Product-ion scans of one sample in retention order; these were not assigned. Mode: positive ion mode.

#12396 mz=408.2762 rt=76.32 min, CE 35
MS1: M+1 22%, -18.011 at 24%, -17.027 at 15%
390.2045 100
373.1854 29
391.2548 27
337.3442 18
355.1683 16
341.3285 15
323.3588 14
367.1624 13
372.3633 12
354.1326 12
338.1548 12
348.2873 9
313.7165 6
338.8599 6
263.0793 5
356.7285 5
232.2306 5
167.0103 5

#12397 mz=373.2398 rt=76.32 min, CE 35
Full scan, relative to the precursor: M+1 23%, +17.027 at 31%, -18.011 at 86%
355.1167 100
279.2088 32
281.1862 17
327.1381 15
295.2534 13
337.0552 11
264.9466 11
355.7526 11
229.0295 10
271.0585 8
287.1649 7
363.7603 6
116.9217 6
364.3608 5
130.9633 5
164.9995 5
251.2122 4
273.2170 4

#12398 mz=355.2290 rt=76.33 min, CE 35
337.2745 100
313.8925 46
313.1428 5
319.3129 2
311.0614 2

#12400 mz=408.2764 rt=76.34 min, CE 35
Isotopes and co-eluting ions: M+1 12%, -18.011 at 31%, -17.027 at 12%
390.4428 100
355.0745 39
391.0924 37
341.1116 29
399.2352 27
323.1056 20
337.1294 17
285.2362 16
257.3149 14
195.8930 12
359.3922 12
265.1280 11
365.1920 10
270.9746 10
364.0869 9
367.3519 9
269.3300 8
350.1370 7

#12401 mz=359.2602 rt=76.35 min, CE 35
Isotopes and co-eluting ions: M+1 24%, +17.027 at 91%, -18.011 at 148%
341.1999 100
251.2563 17
247.1135 7
323.1698 6
313.1835 4
342.1436 3
134.9941 3
327.7159 2

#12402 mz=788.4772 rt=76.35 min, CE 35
771.3607 100
781.0466 29
765.2054 19
770.5015 19
649.2649 17
401.2764 10
741.9427 9
387.3667 9
767.8832 7
658.1842 7
397.2269 7
735.1293 5
356.2845 5
299.2518 4
579.2551 4
585.2129 4
357.4409 3
756.3845 3

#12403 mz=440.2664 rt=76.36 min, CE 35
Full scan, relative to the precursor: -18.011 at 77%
422.2415 100
399.1053 18
269.1858 17
423.4766 15
252.2732 13
297.1685 12
396.1814 11
395.0580 11
377.2947 11
358.1164 10
277.3441 10
271.1906 10
280.1695 9
372.9937 8
403.7605 8
380.3487 8
179.0818 8
164.9271 7

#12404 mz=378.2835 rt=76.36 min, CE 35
360.2252 100
361.0597 58
145.0137 15
350.4090 14
163.0397 13
177.0703 11
337.2339 9
289.2671 9
127.0519 9
348.3208 8
267.1303 8
223.0148 8
147.0226 8
148.9269 7
277.2643 7
199.2431 7
188.9956 7
343.2941 6

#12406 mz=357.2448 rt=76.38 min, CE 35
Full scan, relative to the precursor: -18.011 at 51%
341.2682 100
251.2424 14
323.2405 11
313.1856 7
315.3099 4
328.3951 3
233.2038 2
342.1685 2
309.9741 2
245.0526 2

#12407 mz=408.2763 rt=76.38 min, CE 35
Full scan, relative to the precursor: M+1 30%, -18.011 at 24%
390.4307 100
341.2585 42
372.8731 28
355.3698 19
323.2710 12
394.3284 12
263.2779 11
259.2998 10
321.3254 10
331.1706 9
327.0839 8
288.8990 8
310.2433 8
377.3987 8
366.6634 8
188.9832 7
223.2403 6
343.0256 6

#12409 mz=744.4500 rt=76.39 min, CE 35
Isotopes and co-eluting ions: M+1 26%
727.2323 100
309.1330 7
625.4481 6
441.2626 6
426.0136 5
447.0659 5
702.8050 5
608.3052 5
700.4536 4
358.2095 4
670.6602 4
299.2936 4
715.5107 3
523.0011 2

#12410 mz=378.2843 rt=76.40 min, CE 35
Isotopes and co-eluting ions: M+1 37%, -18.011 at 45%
360.1516 100
361.1887 44
342.8267 33
217.1135 14
150.9800 9
320.3102 9
127.1254 9
157.0172 7
220.1920 7
329.3242 6
154.9065 6
112.9084 6
146.9780 5
332.0858 5
135.1551 5
336.8648 5
362.8092 5
123.1058 4

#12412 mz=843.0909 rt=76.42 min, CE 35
706.3232 100
358.3276 34

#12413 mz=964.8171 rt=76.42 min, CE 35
947.1271 100
948.2291 32
859.0290 20
901.9642 18
353.0664 17
645.6756 17
814.7891 14
929.2406 6

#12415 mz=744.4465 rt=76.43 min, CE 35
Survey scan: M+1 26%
727.2418 100
723.0933 9
637.3088 5
683.2879 4
639.3865 3
403.3428 3
709.5244 3
647.7429 3
574.2234 2
313.2874 2
441.4157 2
507.0414 2
708.2366 2

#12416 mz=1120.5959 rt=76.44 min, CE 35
878.3353 100
1089.7894 84
962.0844 81
1083.8068 70
989.9990 65
858.2136 51
516.6816 45
351.8072 30
749.3641 26
1092.7584 19

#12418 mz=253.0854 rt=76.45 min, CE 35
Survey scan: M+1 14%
150.9945 100
235.2094 54
225.1103 44
238.0478 32
135.1458 18
197.0883 16
217.0511 14
155.0450 12
128.8912 11
151.8613 8
207.1301 7
153.9579 6
167.0763 6
210.9124 5
121.1051 4
229.2910 4
107.1176 3
169.0808 3

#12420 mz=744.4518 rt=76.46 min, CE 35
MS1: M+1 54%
727.2689 100
683.5588 9
491.2706 7
269.2196 6
697.9057 6
313.1676 6
682.7909 6
544.1959 5
716.5677 5
353.0392 4
373.8054 4
309.2446 4
261.1012 3
594.9065 3
322.9484 3
356.8726 3
359.1619 2
724.4042 2

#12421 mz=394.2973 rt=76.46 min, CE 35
377.3268 100
376.2011 75
338.1129 73
359.1716 42
337.1691 32
335.0194 31
160.9643 30
320.1346 29
323.3907 28
329.1395 24
351.3213 23
367.7707 23
341.2392 20
265.2689 14
283.1821 13
279.2396 11
327.9918 9
155.0765 6

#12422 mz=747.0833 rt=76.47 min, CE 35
728.5721 100
729.2956 49
644.5449 29
287.1110 21
671.8848 19
271.9142 18
704.0119 18
685.4640 18
666.6675 17
739.7679 15
405.1526 12
251.0389 10
655.6772 9
345.2593 6
422.7292 5
573.3622 4

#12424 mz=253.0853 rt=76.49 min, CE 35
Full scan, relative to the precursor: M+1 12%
151.0556 100
235.1541 81
225.2784 29
238.0676 28
197.1459 14
177.0712 12
217.1190 10
133.0032 10
209.0516 9
169.1219 8
151.9322 6
129.0519 5
155.1738 5
137.1329 5
193.2058 4
134.9747 4
167.0455 4
189.0921 4

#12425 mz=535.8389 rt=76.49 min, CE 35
517.4172 100
310.9467 98
518.3497 79
324.9786 57
440.1003 47
186.9832 44
435.1735 41
290.9027 41
512.7910 38
494.7903 35
483.2734 32
479.2684 27
411.4872 25
437.8630 22
482.2164 21
359.3150 20
487.0298 19
183.0612 19

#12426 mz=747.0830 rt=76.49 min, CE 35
729.2709 100
270.1952 36
659.8394 23
451.4118 22
723.5035 16
727.1060 15
683.6681 14
614.7328 13
433.2532 12
728.4636 12
315.8600 9
587.3398 9
384.9921 8
712.3206 8
581.1666 7
700.8506 7
535.0095 6
533.7414 4

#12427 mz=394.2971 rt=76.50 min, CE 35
376.1589 100
377.3535 63
162.8138 38
385.0857 34
297.3192 17
353.3416 15
337.1710 13
187.0370 13
141.0413 12
281.0876 12
264.9933 11
326.7776 10
309.1725 10
359.1125 9
155.0020 9
274.7432 8
264.2691 8
345.0461 7

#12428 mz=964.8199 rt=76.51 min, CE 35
947.5259 100
945.9682 75
259.1902 51
383.8541 36
688.2136 28
921.9987 27
445.4785 20
345.1133 18
893.5919 17
455.2889 14
939.7283 14
907.7158 11

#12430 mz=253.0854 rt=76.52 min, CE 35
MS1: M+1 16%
151.0779 100
235.0870 55
217.1685 21
225.2302 20
238.1809 15
176.8595 12
120.9520 11
211.2118 10
239.0908 9
139.1427 7
195.1071 6
129.0569 6
185.2320 5
182.9281 4
167.0167 4
165.1746 4
103.0411 4
197.1430 4

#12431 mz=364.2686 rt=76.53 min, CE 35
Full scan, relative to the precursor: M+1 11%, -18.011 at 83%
346.1390 100
177.1661 25
319.9828 17
340.8075 11
275.9196 9
225.1772 9
137.0331 8
318.8440 8
151.0860 7
241.2987 7
243.1882 7
347.0049 6
286.7299 6
293.1124 5
295.2644 5
179.0144 5
306.1964 5
355.4168 4

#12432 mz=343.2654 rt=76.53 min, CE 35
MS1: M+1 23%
325.2455 100
307.2438 4

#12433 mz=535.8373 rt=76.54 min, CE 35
500.0140 100
518.3560 63
517.3073 56
486.1918 50
476.3942 43
335.2695 37
405.0711 33
470.7059 32
340.2303 28
227.1569 27
236.9358 22
284.0778 17
457.2972 17
446.0700 16
389.4304 15
319.9695 14
493.7145 14
284.6983 12

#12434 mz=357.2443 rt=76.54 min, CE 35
339.2716 100
315.8002 14
263.2236 5
245.1599 4
293.3663 3
267.0916 3
333.1937 3
259.1510 2
133.1237 2

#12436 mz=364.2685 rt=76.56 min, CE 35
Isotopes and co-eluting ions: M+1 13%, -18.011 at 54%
346.0106 100
323.2466 21
355.1231 17
106.9000 14
195.0430 13
126.9795 13
347.0273 13
237.0726 11
165.1277 11
253.0041 10
135.1515 10
329.2527 10
294.8720 8
173.1313 8
277.2533 8
313.2914 7
136.9652 7
304.2530 7

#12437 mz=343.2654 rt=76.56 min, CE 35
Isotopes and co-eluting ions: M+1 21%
325.2561 100
307.2096 3

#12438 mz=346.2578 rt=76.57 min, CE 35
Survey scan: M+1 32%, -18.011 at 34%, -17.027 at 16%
327.8527 100
275.2539 66
328.7694 65
293.2133 42
211.0970 27
311.2563 25
238.8435 17
235.1251 15
163.1823 14
251.2366 13
318.8889 13
225.1628 12
217.0844 12
183.0830 10
214.1755 9
121.0011 9
165.0085 8
229.0960 8

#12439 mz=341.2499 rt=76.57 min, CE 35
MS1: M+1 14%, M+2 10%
323.3409 100
305.2794 7
247.2121 5
191.2099 3
158.9863 2

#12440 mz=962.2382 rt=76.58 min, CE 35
932.1809 100
844.2441 21
898.1342 12
556.5073 8

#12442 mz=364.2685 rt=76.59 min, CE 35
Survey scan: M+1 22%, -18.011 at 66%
346.1685 100
328.3083 21
329.2452 20
125.0498 15
334.3762 12
355.3783 12
336.2226 11
223.1959 10
259.1579 9
141.0149 9
153.1162 8
276.0915 8
294.1518 7
104.9376 7
139.0544 7
277.3211 6
219.1755 6
121.0843 6

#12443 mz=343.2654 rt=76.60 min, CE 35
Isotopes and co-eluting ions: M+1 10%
325.2561 100
307.1249 4

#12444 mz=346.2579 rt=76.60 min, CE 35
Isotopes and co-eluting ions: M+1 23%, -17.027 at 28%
328.3148 100
293.2468 92
329.3136 46
275.1844 40
253.1065 38
311.2378 24
279.2099 24
126.8891 21
175.2179 20
197.2515 14
223.0656 14
282.7136 13
209.2234 12
257.1531 12
217.0682 12
170.9254 11
314.0139 11
227.1133 10

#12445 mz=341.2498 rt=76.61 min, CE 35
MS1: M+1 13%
323.2659 100
305.2933 2

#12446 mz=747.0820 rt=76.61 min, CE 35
729.0958 100
249.8766 83
701.0508 51
633.5943 48
406.2673 47
487.9161 47
688.3093 42
564.5196 38
515.9039 37
695.6480 32
499.3804 20
404.0430 19

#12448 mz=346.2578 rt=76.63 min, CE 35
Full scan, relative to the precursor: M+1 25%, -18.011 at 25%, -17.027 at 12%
328.2933 100
310.3224 66
275.2015 61
293.2764 60
329.1127 48
154.9603 18
251.2478 16
185.1028 14
297.0054 14
305.1764 14
257.2526 13
221.2531 13
207.2342 13
241.0519 11
239.0940 10
266.9800 10
197.2205 10
315.2383 10

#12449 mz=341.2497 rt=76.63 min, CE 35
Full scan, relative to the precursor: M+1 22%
323.2674 100
247.2244 5
305.1852 4

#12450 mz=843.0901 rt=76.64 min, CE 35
836.4274 100
809.6794 65
825.0217 48
814.4677 38
815.8281 37
824.3943 35
426.3497 35
660.4343 23
572.2206 22
805.4504 15
816.6447 14
683.9405 12
659.5383 11
826.2580 10

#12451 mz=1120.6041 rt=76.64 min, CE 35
990.2220 100
870.4163 67
995.9717 53
1089.8098 22
507.3560 21

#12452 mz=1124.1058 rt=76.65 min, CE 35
869.2455 100
1098.5339 93
348.1481 82
1114.3679 68
1100.6543 68
1047.6105 57
993.1472 51
879.2372 38
606.2064 30
769.7228 26
1065.9404 16
992.1327 14

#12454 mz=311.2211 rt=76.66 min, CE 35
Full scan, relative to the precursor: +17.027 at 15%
293.2596 100
275.2961 13
211.0421 5
253.0806 4
182.8807 3
193.0672 3
267.3153 3
225.1876 2

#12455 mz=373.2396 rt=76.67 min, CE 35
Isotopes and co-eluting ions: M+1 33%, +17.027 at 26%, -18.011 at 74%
355.3655 100
281.1516 40
354.7535 32
279.3393 23
135.0753 10
175.0402 8
339.3938 8
184.9663 7
139.0718 6
317.9108 6
265.2571 5
164.8555 5
364.4276 5
217.2751 4
225.0461 4
350.2470 4
231.0604 4
169.1233 3

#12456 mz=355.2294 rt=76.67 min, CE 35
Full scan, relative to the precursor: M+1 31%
337.3007 100
313.7560 41
225.0722 4
241.0235 3
261.3135 2

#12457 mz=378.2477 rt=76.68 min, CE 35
360.3669 100
361.0774 41
342.6736 36
359.6985 22
292.0819 19
129.1189 18
369.4259 17
334.3558 14
336.7725 13
284.2252 12
118.8493 11
333.2847 10
185.0375 9
132.9681 8
149.1483 7
354.4247 7
329.0847 7
307.2868 7

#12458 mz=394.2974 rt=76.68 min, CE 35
377.2368 100
376.1797 63
353.3122 50
356.8963 27
155.1095 21
332.6824 17
345.1631 15
131.0434 14
309.3155 14
233.0577 14
338.1976 10
333.6524 10
124.9335 10
182.2053 9
318.2967 9
151.9945 9
174.8425 8
309.9365 7

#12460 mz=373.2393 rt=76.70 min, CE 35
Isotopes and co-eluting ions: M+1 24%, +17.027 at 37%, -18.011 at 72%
355.3553 100
279.1704 19
327.2711 16
281.3110 14
337.2994 12
265.1292 11
243.0919 10
352.8699 7
274.3080 5
328.0416 5
157.0079 4
200.1351 3
324.3508 3
183.0479 3
357.2914 3
214.8268 3
233.0576 3
364.1612 3

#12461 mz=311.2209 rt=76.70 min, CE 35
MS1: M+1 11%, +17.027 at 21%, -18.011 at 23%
293.1484 100
275.0925 16
253.0865 6
142.9578 2
247.1695 2
224.7563 2
257.0298 2
251.0258 2

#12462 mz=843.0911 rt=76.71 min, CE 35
773.1209 100
794.4813 58
820.9852 47
819.1105 42
821.8684 38
449.1478 32
591.3973 27
431.0261 24
661.0377 23
806.6830 23
741.4517 20
466.3058 19
825.3259 19
695.7913 19
448.2242 18
688.7490 13
513.3968 4

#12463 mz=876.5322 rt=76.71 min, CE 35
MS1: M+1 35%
859.3067 100
491.3265 8
309.1920 8
857.8599 6
753.2401 5
679.7417 4
727.3166 4
579.4595 4
673.5121 3
269.3326 3
814.8901 3
623.1800 3
297.3373 3
441.2087 2
444.9427 2
255.1739 2

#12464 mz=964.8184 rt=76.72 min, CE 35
955.6311 100
748.0065 49
961.6438 24

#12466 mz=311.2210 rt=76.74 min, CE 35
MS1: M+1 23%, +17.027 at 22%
293.1862 100
275.2631 15
253.2500 8
211.2689 3
225.1924 2
183.0731 2
181.1350 2

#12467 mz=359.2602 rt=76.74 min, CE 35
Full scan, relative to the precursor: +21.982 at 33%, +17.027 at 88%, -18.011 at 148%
341.2326 100
251.2527 22
265.2955 7
291.3095 5
323.1427 3
350.1856 3
172.9405 2

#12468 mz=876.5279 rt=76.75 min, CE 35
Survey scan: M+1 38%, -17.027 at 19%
859.3740 100
445.0292 10
753.3032 10
491.3937 9
411.3432 8
447.1196 8
621.1490 7
830.2797 6
489.8875 5
269.1201 5
399.0242 5
395.2405 5
815.5377 4
576.8727 4
349.2742 4
741.2282 4
485.2331 3
755.5103 3

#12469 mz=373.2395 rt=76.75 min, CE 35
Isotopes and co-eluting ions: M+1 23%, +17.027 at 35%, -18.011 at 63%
355.2722 100
279.2930 38
337.3921 36
339.0281 12
163.0313 11
267.2804 10
242.9550 10
281.2150 9
138.9853 9
174.9247 9
205.0977 8
239.3015 7
117.0329 7
271.1494 7
241.1193 7
311.1785 6
356.2001 5
245.2877 5

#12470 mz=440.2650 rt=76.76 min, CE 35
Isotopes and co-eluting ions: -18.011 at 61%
422.0415 100
322.3942 89
423.2206 56
405.1909 55
300.3351 52
401.7903 50
396.2951 42
281.2270 41
421.1626 33
197.1563 28
385.7957 28
386.8077 22
338.2673 21
366.8659 17
394.4310 15
179.1776 14
410.9709 14
399.0614 9

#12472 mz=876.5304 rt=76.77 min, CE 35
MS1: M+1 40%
859.3082 100
815.5494 11
755.4739 7
534.9154 5
366.9150 3
353.0933 3
577.1617 3
771.6488 3
313.1919 3
579.1528 2
623.6490 2
533.2939 2
280.2817 2
342.8629 2

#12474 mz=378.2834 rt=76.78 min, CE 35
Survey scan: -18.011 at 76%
360.2664 100
361.2414 21
343.3047 11
140.9906 11
216.7667 8
342.3008 8
292.0252 7
289.0987 7
183.0200 6
173.0613 5
326.0652 5
229.0784 4
375.1727 4
306.2017 4
328.8704 4
321.8324 4
112.9773 3
279.2137 3

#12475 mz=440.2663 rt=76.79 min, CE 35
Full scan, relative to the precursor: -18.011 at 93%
422.0264 100
409.0416 39
394.2184 38
423.3232 21
359.9440 21
404.4900 18
363.1845 15
281.2162 14
366.0354 13
384.8554 12
399.3203 12
195.0267 12
299.2444 12
315.3542 12
367.1627 11
411.8662 10
169.1078 10
353.0519 10

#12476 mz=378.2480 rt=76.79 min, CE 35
360.3012 100
361.1772 27
289.0255 13
319.1189 9
251.2623 9
150.9909 8
307.3557 7
140.9374 7
347.1661 7
232.9575 7
277.3358 7
284.2233 6
231.1427 6
342.9472 5
210.9998 5
311.1116 5
255.9359 5
342.1855 5

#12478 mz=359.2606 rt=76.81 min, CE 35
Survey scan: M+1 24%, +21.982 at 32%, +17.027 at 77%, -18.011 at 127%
341.4162 100
251.3168 25
340.7779 24
247.1886 9
323.2363 6
185.2338 4
188.0446 3
191.1110 3
154.9496 3
159.0878 2
205.0350 2
189.0376 2
349.4326 2

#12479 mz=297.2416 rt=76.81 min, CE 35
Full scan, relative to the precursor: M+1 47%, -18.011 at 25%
279.2630 100
239.2296 13
140.9821 6
243.1266 5
197.0135 5
127.0536 5
199.2507 4
288.3050 4
265.0901 3
280.7897 3
178.9965 3
251.3023 3
203.0825 3
219.2025 3
256.8653 3
123.0838 3
236.8978 2

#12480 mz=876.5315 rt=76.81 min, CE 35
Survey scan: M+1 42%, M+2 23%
860.4189 100
859.2549 61
620.9182 20
529.0999 17
384.2346 8
465.0552 8
735.1188 5
816.3097 5
270.3053 3
755.5877 3
446.9634 3
536.2523 2
699.2009 2
310.2663 2
489.2305 2
728.5338 2
849.2891 2

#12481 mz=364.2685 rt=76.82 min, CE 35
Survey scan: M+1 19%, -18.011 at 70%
347.1541 100
300.1808 42
324.2047 30
279.1749 25
305.3061 23
227.1309 21
203.0992 18
322.9810 18
265.0359 17
321.3163 16
158.8517 12
280.2538 12
253.1122 11
263.1237 11
277.1146 10
307.3603 8
174.1317 8
329.3520 8

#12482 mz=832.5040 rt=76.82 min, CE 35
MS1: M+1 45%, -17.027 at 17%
815.3705 100
783.1830 44
771.5291 28
264.7026 26
401.0546 19
281.3231 16
547.5223 14
777.1291 14
759.3146 14
773.5275 12
411.1878 12
251.0421 12
770.3209 12
832.4954 11
711.0686 9
323.2658 9
313.1266 9
593.9526 8

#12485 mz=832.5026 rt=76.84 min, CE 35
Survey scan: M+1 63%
815.4587 100
814.6096 21
771.5053 6
764.9358 5
401.1428 5
767.4739 4
816.8692 4
727.4967 4
683.4489 4
306.8353 4
411.0479 3
809.6799 3
758.0853 3
797.0718 3
297.1103 2
341.1784 2

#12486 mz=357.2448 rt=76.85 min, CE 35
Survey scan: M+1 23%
339.2242 100
315.7977 11
321.1982 7
263.2806 6
245.1798 5
155.1104 3
213.1387 2

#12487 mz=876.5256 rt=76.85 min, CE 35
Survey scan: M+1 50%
860.3945 100
859.3784 66
814.5314 34
816.3001 34
771.0007 24
312.9863 22
324.9870 16
818.3699 15
758.1495 15
562.8087 11
639.9649 10
384.6740 10
471.0837 9
356.3257 9
621.1697 9
484.9698 8
855.0261 8
324.0701 7

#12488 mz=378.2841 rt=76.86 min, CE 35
359.7465 100
343.0585 65
179.2079 45
361.3940 38
341.4077 35
275.0931 32
325.1176 28
139.0722 25
137.1046 25
161.1012 24
347.2918 20
125.1345 19
306.2896 18
289.0631 17
257.2426 17
336.9177 15
295.0934 15
141.0127 14

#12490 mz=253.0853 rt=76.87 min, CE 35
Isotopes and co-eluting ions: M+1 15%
151.0085 100
235.2813 58
225.0619 49
217.1213 22
210.8757 18
207.1481 17
183.0122 15
238.0309 15
167.0602 13
193.1361 9
194.8979 6
191.1428 5
169.1218 5
179.0345 5
232.1893 5
129.8885 4
133.1141 3
189.0057 3

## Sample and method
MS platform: LTQ-FT (Thermo Fisher Scientific)
Sample: blank injection
Title: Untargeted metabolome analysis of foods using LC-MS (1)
